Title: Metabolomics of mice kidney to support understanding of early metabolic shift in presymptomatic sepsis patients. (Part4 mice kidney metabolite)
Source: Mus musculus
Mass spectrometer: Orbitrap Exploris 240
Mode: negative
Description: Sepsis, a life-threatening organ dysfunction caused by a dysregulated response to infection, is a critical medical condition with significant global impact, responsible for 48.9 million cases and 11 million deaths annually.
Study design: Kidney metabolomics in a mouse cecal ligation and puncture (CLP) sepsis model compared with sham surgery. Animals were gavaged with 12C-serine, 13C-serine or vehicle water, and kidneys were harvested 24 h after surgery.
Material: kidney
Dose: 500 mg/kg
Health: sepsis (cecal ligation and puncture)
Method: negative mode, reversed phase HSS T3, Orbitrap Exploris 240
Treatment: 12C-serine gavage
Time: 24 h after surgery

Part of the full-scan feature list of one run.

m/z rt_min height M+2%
219.863 4.48 7.1e4 -
128.878 4.48 7.0e4 -
133.907 4.48 6.9e4 -
257.914 4.48 6.8e4 -
303.914 4.48 6.7e4 -
129.867 4.48 6.6e4 -
207.837 4.49 2.4e5 -
205.840 4.49 2.3e5 -
163.847 4.49 9.6e4 -
170.871 4.49 9.6e4 -
161.850 4.49 8.7e4 -
197.808 4.49 8.3e4 -
209.834 4.49 7.3e4 -
293.885 4.49 6.9e4 -
187.874 4.49 6.9e4 -
248.904 4.49 6.6e4 -
132.868 4.50 2.5e5 -
134.865 4.50 1.9e5 -
155.874 4.50 1.3e5 -
354.178 4.50 8.3e4 -
136.863 4.50 7.4e4 -
195.811 4.50 6.8e4 -
193.944 4.51 2.8e5 -
203.973 4.51 2.5e5 -
250.911 4.51 1.8e5 -
260.940 4.51 1.6e5 -
231.899 4.51 1.5e5 -
305.921 4.51 1.4e5 -
277.086 4.51 1.2e5 -
225.909 4.51 1.1e5 -
235.938 4.51 8.9e4 -
202.965 4.51 8.5e4 -
254.924 4.51 7.4e4 -
264.953 4.51 7.3e4 -
252.908 4.51 6.4e4 -
185.963 4.53 3.9e5 -
259.999 4.53 3.7e5 -
215.073 4.53 3.6e5 -
219.009 4.53 2.0e5 -
315.950 4.53 1.3e5 -
192.936 4.53 9.2e4 -
195.941 4.53 9.1e4 -
287.916 4.53 8.7e4 -
360.895 4.53 7.9e4 -
245.967 4.53 6.7e4 -
369.099 4.54 5.2e5 -
326.111 4.54 2.6e5 -
116.929 4.54 1.8e5 -
204.088 4.54 1.6e5 -
202.120 4.54 9.3e4 -
292.976 4.54 6.5e4 -
429.247 4.55 1.9e5 -
415.057 4.55 7.6e4 -
353.990 4.55 7.4e4 -
265.019 4.56 5.2e5 -
313.959 4.56 2.4e5 -
402.984 4.56 1.7e5 -
152.023 4.56 1.4e5 -
337.960 4.56 1.0e5 -
279.954 4.56 8.2e4 -
303.930 4.56 7.8e4 -
296.957 4.57 2.7e5 -
239.903 4.57 1.4e5 -
286.928 4.57 9.6e4 -
276.899 4.57 8.2e4 -
203.997 4.57 7.6e4 -
258.146 4.58 5.0e5 -
248.925 4.58 1.4e5 -
250.922 4.58 1.1e5 -
295.094 4.59 1.8e5 -
308.125 4.59 1.0e5 -
202.079 4.61 4.0e5 -
200.056 4.61 3.7e5 -
342.987 4.61 3.7e5 -
407.052 4.61 3.5e5 -
540.044 4.61 3.4e5 -
359.031 4.61 2.8e5 -
576.021 4.61 2.5e5 -
281.114 4.61 2.2e5 -
302.045 4.61 1.6e5 -
371.921 4.61 1.5e5 -
383.990 4.61 1.5e5 -
390.933 4.61 1.3e5 -
488.918 4.61 1.2e5 -
332.959 4.61 9.3e4 -
110.025 4.61 8.2e4 -
311.050 4.61 7.7e4 -
356.000 4.61 7.3e4 -
375.960 4.61 7.0e4 -
187.109 4.61 6.8e4 -
244.060 4.61 6.3e4 -
403.904 4.62 3.9e5 96
132.868 4.62 3.4e5 -
116.929 4.62 1.7e5 -
407.898 4.62 1.1e5 -
365.932 4.62 1.1e5 -
331.036 4.62 9.4e4 -
385.989 4.62 9.3e4 -
129.019 4.62 8.7e4 -
458.027 4.62 7.0e4 -
